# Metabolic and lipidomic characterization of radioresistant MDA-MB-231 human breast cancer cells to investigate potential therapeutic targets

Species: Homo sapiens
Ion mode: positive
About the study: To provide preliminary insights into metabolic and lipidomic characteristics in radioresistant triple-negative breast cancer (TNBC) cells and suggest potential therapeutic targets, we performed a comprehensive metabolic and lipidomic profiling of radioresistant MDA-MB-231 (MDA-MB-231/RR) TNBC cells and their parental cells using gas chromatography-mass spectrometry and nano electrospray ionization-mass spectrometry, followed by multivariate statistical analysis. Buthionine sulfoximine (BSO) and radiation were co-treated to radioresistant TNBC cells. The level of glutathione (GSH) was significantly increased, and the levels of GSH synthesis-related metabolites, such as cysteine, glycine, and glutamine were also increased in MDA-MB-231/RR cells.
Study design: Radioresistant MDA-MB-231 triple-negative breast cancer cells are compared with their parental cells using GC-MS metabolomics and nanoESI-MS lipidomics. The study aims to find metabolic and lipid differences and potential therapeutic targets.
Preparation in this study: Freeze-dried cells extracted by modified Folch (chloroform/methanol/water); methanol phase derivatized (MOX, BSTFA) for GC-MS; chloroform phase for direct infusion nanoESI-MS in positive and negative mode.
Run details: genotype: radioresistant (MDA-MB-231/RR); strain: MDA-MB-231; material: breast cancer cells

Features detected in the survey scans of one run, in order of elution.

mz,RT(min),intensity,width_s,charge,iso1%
566.8,0.35,1.9e4,6,-,-
616.4,0.35,1.9e4,5,-,-
629.3,0.35,1.8e4,1,-,-
817.8,0.35,3.1e4,7,-,-
585.1,0.35,3.0e4,6,-,-
822.9,0.35,2.7e4,6,-,-
775.1,0.35,2.7e4,18,-,-
706.5,0.35,2.5e4,16,-,-
676.1,0.35,2.4e4,10,-,-
628.4,0.35,2.3e4,5,-,-
1055.2,0.35,2.3e4,2,-,-
825.1,0.35,2.1e4,3,-,-
825.2,0.35,2.1e4,8,-,-
812.5,0.35,1.9e4,6,-,-
769.4,0.35,1.7e4,2,-,-
718.4,0.35,2.6e4,4,-,-
896.9,0.35,2.4e4,3,-,-
575.9,0.35,2.0e4,1,-,-
670.6,0.35,1.6e4,1,-,-
1037.2,0.36,2.9e4,5,1,64
789.9,0.36,2.8e4,1,-,-
580.9,0.36,2.1e4,6,-,-
582.9,0.36,2.1e4,8,-,-
831.9,0.36,2.1e4,4,-,-
1042.0,0.36,2.0e4,2,-,-
628.6,0.36,1.8e4,5,-,-
782.8,0.36,3.4e4,3,-,-
777.2,0.36,2.6e4,5,-,-
773.4,0.36,2.1e4,6,-,-
613.9,0.36,1.9e4,3,-,-
792.1,0.36,1.7e4,1,-,-
625.1,0.36,3.5e4,2,-,-
593.1,0.36,3.1e4,1,-,-
593.7,0.36,2.7e4,3,-,-
579.6,0.36,2.5e4,8,-,-
484.9,0.36,2.4e4,7,-,-
1037.7,0.36,2.4e4,3,-,-
811.6,0.36,2.3e4,4,-,-
830.8,0.36,2.0e4,7,-,-
764.3,0.36,1.9e4,4,-,-
